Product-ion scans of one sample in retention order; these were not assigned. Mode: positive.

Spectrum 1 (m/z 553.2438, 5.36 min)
{"ions": [[541.642,6.06],[535.354,43.80],[534.314,5.59],[527.271,5.39],[510.974,9.47],[509.273,7.13],[495.132,100.00],[493.992,10.14],[493.073,36.43],[471.091,4.22],[438.206,4.10],[423.002,5.68]]}

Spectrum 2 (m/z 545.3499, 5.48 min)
{"ions": [[528.274,15.54],[527.372,100.00],[526.554,14.03],[517.292,13.04],[513.340,6.87],[509.115,7.55],[506.990,6.88],[503.353,12.17],[493.196,9.23],[489.082,12.31],[487.164,23.03],[486.029,15.91],[484.999,80.71],[478.281,10.60],[460.225,9.30],[455.258,7.04],[447.045,10.99],[415.104,6.68],[375.300,8.87],[291.131,8.37],[194.979,7.12],[144.998,11.79]]}

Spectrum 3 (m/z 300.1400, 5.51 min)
{"ions": [[283.875,20.34],[283.222,89.50],[282.268,100.00],[270.213,5.72],[269.263,4.84],[268.257,5.98],[259.054,6.30],[258.247,4.91],[255.100,7.39],[254.305,20.23],[243.236,4.51],[242.181,7.30],[241.003,6.33],[240.169,26.66],[213.179,4.72],[181.070,5.39],[170.085,6.78],[168.164,12.55],[151.105,6.48],[114.080,18.38],[101.110,4.40],[83.019,5.20]]}

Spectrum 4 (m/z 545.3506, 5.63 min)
{"ions": [[528.196,9.09],[527.238,100.00],[518.137,11.49],[513.284,21.40],[509.892,12.35],[509.224,25.22],[500.849,14.84],[498.332,8.75],[487.971,15.48],[487.125,38.23],[485.062,58.98],[484.260,16.41],[482.077,15.14],[469.228,14.43],[415.152,17.65],[385.086,23.56],[349.101,8.88],[285.101,11.40],[269.049,11.03],[215.119,9.20],[184.062,12.85],[123.002,9.72]]}

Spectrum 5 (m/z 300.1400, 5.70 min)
{"ions": [[283.180,68.02],[282.232,100.00],[268.216,10.54],[265.240,8.34],[264.223,12.34],[258.091,7.50],[254.196,18.58],[241.137,23.01],[240.121,68.90],[213.227,16.08],[212.130,9.72],[200.012,9.00],[198.195,13.99],[195.214,8.44],[182.181,5.94],[172.105,6.07],[168.167,5.57],[167.022,6.46],[164.883,9.64],[153.131,7.66],[124.072,5.94],[101.086,7.31]]}

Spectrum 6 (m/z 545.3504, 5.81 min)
{"ions": [[528.363,43.82],[527.328,100.00],[526.404,68.46],[525.189,6.03],[517.336,7.90],[509.207,5.66],[501.220,9.81],[487.072,16.06],[486.090,15.43],[485.075,39.92],[483.270,10.51],[468.335,6.17],[461.379,7.53],[459.906,6.73],[429.325,5.91],[413.308,12.05],[313.750,5.75],[269.189,7.85],[267.329,8.14],[211.042,9.59],[184.047,32.74],[125.080,6.00]]}

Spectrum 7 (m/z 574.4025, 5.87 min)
{"ions": [[565.674,5.67],[557.374,58.06],[556.306,100.00],[555.282,17.74],[542.350,7.74],[516.355,14.33],[515.211,7.41],[513.968,16.83],[498.131,6.00],[487.188,81.64],[483.202,5.72],[477.177,6.26],[460.657,7.29],[455.123,5.46],[452.479,22.07],[451.446,7.31],[431.208,24.96],[420.292,5.87],[415.971,5.56],[385.306,6.94],[357.262,5.73],[274.901,5.90]]}

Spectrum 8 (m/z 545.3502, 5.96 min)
{"ions": [[528.311,13.24],[527.301,71.04],[526.327,100.00],[525.407,8.70],[524.614,4.53],[509.174,6.02],[495.523,4.09],[491.508,4.82],[487.347,10.28],[486.340,6.65],[485.129,12.36],[484.319,5.68],[483.389,4.05],[471.368,4.63],[357.213,4.89],[355.294,5.24],[186.155,12.72],[185.051,5.65],[184.094,37.92]]}

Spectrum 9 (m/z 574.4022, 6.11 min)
{"ions": [[555.332,4.34],[487.296,20.36],[456.446,4.00],[431.234,76.42],[377.198,6.08],[375.172,100.00]]}

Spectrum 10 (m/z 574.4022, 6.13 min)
{"ions": [[564.492,4.57],[557.349,16.39],[556.245,23.16],[555.411,21.92],[542.359,10.74],[541.616,4.18],[539.321,8.22],[538.378,6.58],[530.164,4.57],[516.214,9.53],[515.311,5.03],[514.438,15.28],[487.233,100.00],[486.308,7.14],[481.027,4.18],[431.183,43.85],[375.292,4.59]]}

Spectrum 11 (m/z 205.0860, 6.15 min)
{"ions": [[205.088,100.00],[192.951,6.04],[187.113,10.58],[178.960,10.34],[163.112,10.12],[149.096,8.42],[145.019,6.63],[135.116,8.48],[121.101,8.65],[113.990,6.41],[94.081,6.97],[93.909,5.81]]}

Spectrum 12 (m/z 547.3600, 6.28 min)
{"ions": [[538.400,16.49],[530.295,100.00],[529.288,85.50],[528.343,9.89],[511.266,7.57],[488.268,4.14],[487.271,13.75],[459.214,4.70],[406.228,5.85]]}

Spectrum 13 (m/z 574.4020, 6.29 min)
{"ions": [[541.778,4.76],[487.297,22.57],[431.235,76.71],[377.198,9.26],[375.171,100.00],[319.801,4.21],[297.932,4.67],[242.083,4.03],[205.000,4.23],[133.086,5.40],[108.034,4.04]]}

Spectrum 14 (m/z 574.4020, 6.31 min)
{"ions": [[565.922,7.34],[564.961,30.05],[557.281,6.74],[556.355,11.79],[555.399,6.92],[539.292,4.62],[516.277,13.18],[487.188,100.00],[486.264,5.94],[481.101,5.61],[431.080,34.52]]}

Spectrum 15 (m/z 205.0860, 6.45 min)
{"ions": [[205.088,100.00],[163.170,6.76],[163.112,7.42],[159.117,9.94],[149.132,10.90],[135.119,7.32],[126.003,5.61],[125.097,7.23],[123.080,6.68],[107.085,6.96]]}

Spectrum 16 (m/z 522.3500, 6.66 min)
{"ions": [[186.078,25.68],[185.077,38.60],[184.073,100.00],[104.107,5.19]]}

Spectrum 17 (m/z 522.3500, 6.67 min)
{"ions": [[504.285,100.00],[503.311,24.13],[185.999,25.39],[184.991,39.40],[184.006,93.51]]}

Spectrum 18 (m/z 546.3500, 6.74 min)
{"ions": [[546.346,16.05],[528.334,8.44],[186.078,16.53],[185.077,31.35],[184.073,100.00],[105.110,10.68],[104.107,39.50]]}

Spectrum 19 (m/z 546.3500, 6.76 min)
{"ions": [[529.257,13.32],[528.247,56.40],[527.268,100.00],[184.997,9.63],[183.998,32.06]]}

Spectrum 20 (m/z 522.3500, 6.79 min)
{"ions": [[522.345,22.12],[504.336,10.78],[186.078,22.28],[185.077,35.47],[184.073,100.00],[105.110,13.38],[104.107,41.11]]}

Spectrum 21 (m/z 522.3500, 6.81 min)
{"ions": [[504.249,100.00],[503.245,67.43],[186.046,7.77],[184.970,13.98],[183.992,31.23]]}

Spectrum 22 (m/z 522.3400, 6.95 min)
{"ions": [[522.346,27.03],[504.336,11.22],[186.078,28.39],[185.077,39.48],[184.074,100.00],[105.110,15.34],[104.107,43.48]]}

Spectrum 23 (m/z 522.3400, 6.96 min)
{"ions": [[504.272,100.00],[503.309,45.75],[502.303,4.12],[186.004,6.67],[185.026,11.18],[183.997,29.37]]}

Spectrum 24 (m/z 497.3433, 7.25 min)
{"ions": [[480.277,96.88],[479.294,47.92],[478.403,4.95],[185.982,25.44],[184.987,42.24],[184.018,100.00]]}

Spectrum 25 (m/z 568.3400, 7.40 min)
{"ions": [[550.307,11.36],[510.265,6.01],[509.210,100.00],[508.217,18.71],[455.206,4.27]]}

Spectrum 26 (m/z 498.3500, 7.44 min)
{"ions": [[498.347,14.65],[480.336,6.24],[479.333,6.19],[186.078,16.09],[185.077,32.37],[184.074,100.00],[105.110,10.49],[104.107,36.21]]}

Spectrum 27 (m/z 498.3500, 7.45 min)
{"ions": [[480.242,28.81],[479.413,100.00],[185.021,14.34],[184.062,42.70]]}

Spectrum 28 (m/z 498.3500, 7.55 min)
{"ions": [[498.346,21.61],[480.336,8.34],[186.078,21.00],[185.077,35.35],[184.074,100.00],[105.110,12.81],[104.107,39.62]]}

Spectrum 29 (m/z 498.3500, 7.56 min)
{"ions": [[480.259,35.67],[479.297,100.00],[185.009,9.50],[184.019,30.98],[104.040,7.76]]}

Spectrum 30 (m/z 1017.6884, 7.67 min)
{"ions": [[522.356,53.66],[504.345,9.35],[496.341,55.81],[478.330,9.63],[184.074,100.00],[104.107,52.59]]}

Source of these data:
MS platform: LTQ Velos ETD
Run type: pooled QC
Method: LC-MS/MS lipidomics positive mode
Project: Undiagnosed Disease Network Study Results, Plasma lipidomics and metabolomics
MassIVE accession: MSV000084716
